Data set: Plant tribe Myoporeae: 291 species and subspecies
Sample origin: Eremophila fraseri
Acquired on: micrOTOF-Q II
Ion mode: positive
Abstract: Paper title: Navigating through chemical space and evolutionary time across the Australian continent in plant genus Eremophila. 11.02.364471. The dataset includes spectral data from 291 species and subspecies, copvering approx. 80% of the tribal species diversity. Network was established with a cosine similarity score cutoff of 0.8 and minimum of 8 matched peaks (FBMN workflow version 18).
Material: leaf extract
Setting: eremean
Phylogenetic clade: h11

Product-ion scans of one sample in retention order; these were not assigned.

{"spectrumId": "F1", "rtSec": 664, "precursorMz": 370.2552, "ms2": [[95.087, 100], [317.215, 41], [299.196, 30], [149.133, 29], [193.161, 28], [303.229, 26], [93.069, 26], [107.085, 21], [81.071, 21], [109.106, 20], [151.150, 20], [133.101, 19], [175.153, 19], [96.089, 18], [123.118, 18], [67.057, 18], [173.132, 16], [123.080, 16], [275.201, 16], [161.145, 15], [119.091, 15], [147.114, 14]]}

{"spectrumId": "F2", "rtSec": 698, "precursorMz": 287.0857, "ms2": [[167.034, 100], [147.044, 56], [119.049, 10], [168.039, 8], [148.048, 5], [123.043, 3], [91.054, 3], [107.049, 2]]}

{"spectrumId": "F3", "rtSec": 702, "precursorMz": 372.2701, "ms2": [[319.228, 100], [301.220, 67], [109.101, 64], [360.081, 52], [342.071, 46], [177.160, 38], [95.086, 31], [317.067, 30], [359.067, 26], [337.234, 26], [243.168, 25], [123.120, 24], [121.103, 24], [231.142, 23], [320.233, 23], [261.188, 21], [81.070, 19], [283.197, 17], [225.161, 17], [201.161, 16], [277.210, 16], [221.156, 16]]}

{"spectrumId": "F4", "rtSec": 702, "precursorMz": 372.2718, "ms2": [[319.230, 100], [109.100, 80], [342.075, 70], [301.216, 65], [360.083, 61], [177.163, 52], [345.060, 45], [359.076, 36], [123.117, 32], [95.087, 31], [121.100, 30], [259.203, 26], [317.074, 22], [277.218, 21], [261.180, 21], [337.251, 21], [201.171, 21], [231.136, 19], [178.165, 19], [107.081, 16], [135.115, 16], [81.068, 15]]}

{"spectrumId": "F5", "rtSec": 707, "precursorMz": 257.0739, "ms2": [[153.019, 100], [131.049, 49], [163.148, 21], [107.086, 20], [203.180, 19], [105.069, 17], [147.116, 15], [93.069, 13], [119.089, 12], [154.024, 11], [109.103, 10], [121.098, 8], [81.071, 7], [148.123, 7], [103.059, 6], [133.111, 6], [95.086, 6], [91.055, 6], [107.048, 5], [204.182, 5], [155.034, 4], [135.123, 4]]}

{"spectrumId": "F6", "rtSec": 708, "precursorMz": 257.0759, "ms2": [[153.019, 100], [131.052, 41], [107.085, 14], [147.115, 12], [93.071, 12], [103.053, 12], [81.068, 9], [105.069, 8], [109.099, 8], [95.085, 7], [133.105, 7], [163.153, 6], [203.180, 5], [157.141, 5], [173.066, 5], [154.023, 4], [123.044, 4], [204.183, 4], [161.134, 4], [161.165, 4], [91.057, 4], [119.084, 4]]}

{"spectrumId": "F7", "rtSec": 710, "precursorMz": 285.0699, "ms2": [[167.036, 100], [147.045, 36], [270.052, 33], [242.059, 20], [119.048, 18], [270.089, 14], [225.158, 9], [107.083, 8], [271.057, 8], [169.088, 7], [160.056, 7], [271.098, 7], [137.062, 7], [183.114, 7], [99.044, 7]]}

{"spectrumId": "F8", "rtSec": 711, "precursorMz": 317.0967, "ms2": [[167.034, 100], [177.055, 74], [145.028, 30], [168.038, 10], [178.058, 9], [93.069, 7], [95.085, 6], [81.070, 6], [135.115, 6], [193.050, 5], [159.115, 5], [117.036, 5], [107.086, 5], [109.101, 5], [145.100, 5], [133.100, 5], [121.103, 4], [119.086, 4], [137.060, 4], [131.085, 4], [105.070, 3], [91.053, 3]]}

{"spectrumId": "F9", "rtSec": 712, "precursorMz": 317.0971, "ms2": [[167.034, 100], [177.055, 67], [145.029, 28], [168.036, 12], [178.058, 7], [137.059, 5], [107.084, 4], [117.033, 4], [105.072, 3], [95.086, 3], [93.069, 3], [149.060, 3], [109.099, 3], [193.050, 3], [119.083, 3], [145.100, 3], [135.116, 3], [153.053, 2], [123.115, 2], [146.031, 2], [131.083, 2], [133.102, 2]]}

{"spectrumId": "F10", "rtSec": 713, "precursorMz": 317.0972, "ms2": [[167.034, 100], [177.055, 76], [145.030, 29], [178.058, 10], [168.038, 8], [193.047, 7], [146.032, 5], [95.084, 4], [149.059, 3], [137.062, 3], [133.101, 3], [135.117, 3], [117.034, 3], [109.098, 3], [81.069, 3], [147.118, 2], [119.088, 2], [121.103, 2], [153.054, 2], [93.070, 2]]}

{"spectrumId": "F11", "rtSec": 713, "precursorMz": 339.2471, "ms2": [[303.231, 100], [109.100, 69], [285.221, 47], [121.101, 44], [107.086, 41], [133.101, 41], [161.133, 40], [173.132, 40], [95.086, 37], [219.137, 37], [123.117, 31], [93.070, 30], [147.115, 29], [267.214, 28], [111.082, 27], [135.116, 27], [187.146, 24], [145.099, 24], [201.163, 23], [304.240, 23], [137.095, 21], [165.127, 19]]}

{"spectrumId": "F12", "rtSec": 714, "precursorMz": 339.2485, "ms2": [[303.232, 100], [285.219, 44], [95.086, 42], [109.102, 40], [147.116, 34], [133.101, 31], [93.070, 31], [201.162, 29], [145.101, 27], [121.102, 26], [219.144, 25], [135.118, 24], [201.124, 23], [111.080, 22], [81.070, 22], [267.211, 22], [123.082, 22], [173.134, 21], [107.087, 21], [257.228, 20], [149.134, 19], [304.235, 18]]}
